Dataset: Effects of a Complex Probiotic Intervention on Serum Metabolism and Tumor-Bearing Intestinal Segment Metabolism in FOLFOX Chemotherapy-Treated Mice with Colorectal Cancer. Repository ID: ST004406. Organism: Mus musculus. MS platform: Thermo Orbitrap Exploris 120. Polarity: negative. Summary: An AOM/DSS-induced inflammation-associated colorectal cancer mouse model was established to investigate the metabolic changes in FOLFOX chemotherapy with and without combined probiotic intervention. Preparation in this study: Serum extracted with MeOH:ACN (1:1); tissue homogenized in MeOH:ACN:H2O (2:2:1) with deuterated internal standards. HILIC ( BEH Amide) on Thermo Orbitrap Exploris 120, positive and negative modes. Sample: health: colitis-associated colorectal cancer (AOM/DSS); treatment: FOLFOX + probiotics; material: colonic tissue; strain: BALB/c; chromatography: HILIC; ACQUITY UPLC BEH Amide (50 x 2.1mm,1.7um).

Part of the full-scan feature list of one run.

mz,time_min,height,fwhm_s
760.488,0.33,2.8e5,10
368.241,0.33,2.8e5,3
736.488,0.33,2.6e5,7
758.473,0.33,2.3e5,7
144.066,0.33,2.2e5,6
349.202,0.34,7.0e5,4
403.187,0.34,4.1e5,3
137.010,0.34,4.0e5,11
712.490,0.34,3.9e5,11
387.250,0.34,3.6e5,4
213.185,0.34,3.1e5,7
176.071,0.34,3.0e5,3
335.219,0.35,5.2e5,4
382.198,0.35,4.0e5,3
204.953,0.35,3.7e5,8
239.200,0.35,2.8e5,3
231.942,0.35,2.7e5,3
223.169,0.37,6.5e5,4
197.154,0.37,6.2e5,6
248.040,0.37,4.4e5,4
283.056,0.37,3.8e5,3
354.211,0.37,3.3e5,3
95.952,0.37,3.2e5,5
951.531,0.37,3.1e5,3
183.014,0.37,2.8e5,3
975.532,0.37,2.7e5,3
475.265,0.37,2.5e5,4
171.056,0.37,2.3e5,3
252.011,0.37,2.1e5,3
397.257,0.38,5.8e5,3
160.024,0.38,5.4e5,3
421.258,0.38,5.3e5,3
210.001,0.38,5.0e5,3
401.289,0.38,3.2e5,3
148.040,0.38,2.7e5,14
309.002,0.38,2.7e5,3
225.007,0.38,2.5e5,4
309.019,0.38,2.4e5,3
206.045,0.38,2.0e5,9
185.154,0.39,4.5e5,7
83.057,0.39,3.8e5,3
793.538,0.39,3.0e5,10
317.210,0.39,2.7e5,3
312.001,0.39,2.7e5,3
176.035,0.39,2.5e5,3
316.134,0.39,2.0e5,3
370.277,0.40,7.0e5,3
759.514,0.40,6.4e5,10
733.500,0.40,5.6e5,3
744.523,0.40,4.2e5,12
248.055,0.40,4.1e5,2
309.169,0.40,4.0e5,3
325.273,0.40,2.8e5,3
117.928,0.40,2.4e5,11
780.518,0.40,2.3e5,9
352.066,0.40,2.2e5,4
715.489,0.40,2.2e5,11
907.530,0.40,1.4e5,3
119.034,0.40,1.3e5,7
710.474,0.40,1.2e5,5
482.201,0.41,5.8e5,3
247.082,0.41,5.6e5,3
855.498,0.41,5.3e5,5
857.513,0.41,4.8e5,4
859.530,0.41,4.4e5,5
831.498,0.41,3.7e5,4
791.514,0.41,3.0e5,9
169.123,0.41,2.0e5,4
879.498,0.41,2.0e5,3
204.029,0.41,1.8e5,5
811.547,0.41,1.8e5,10
269.211,0.42,4.8e5,3
267.195,0.42,2.8e5,5
179.038,0.42,2.1e5,14
418.087,0.42,1.5e5,5
315.072,0.42,1.0e5,7
241.180,0.43,6.8e5,3
142.998,0.43,6.1e5,4
241.072,0.43,6.0e5,2
449.265,0.43,4.4e5,3
111.008,0.43,4.3e5,5
208.985,0.43,2.8e5,4
833.515,0.43,2.4e5,3
359.221,0.43,2.0e5,4
282.047,0.43,1.6e5,3
329.017,0.43,1.2e5,6
134.047,0.43,9.0e4,7
210.982,0.43,8.4e4,3
243.195,0.44,2.4e5,3
231.942,0.44,2.4e5,5
221.081,0.44,2.3e5,3
255.011,0.44,1.9e5,4
229.038,0.44,1.4e5,4
156.001,0.44,1.1e5,41
116.972,0.44,1.1e5,10
257.986,0.44,1.0e5,3
557.455,0.44,9.3e4,3
138.987,0.44,6.5e4,4
340.117,0.46,7.0e5,3
277.122,0.46,5.0e5,3
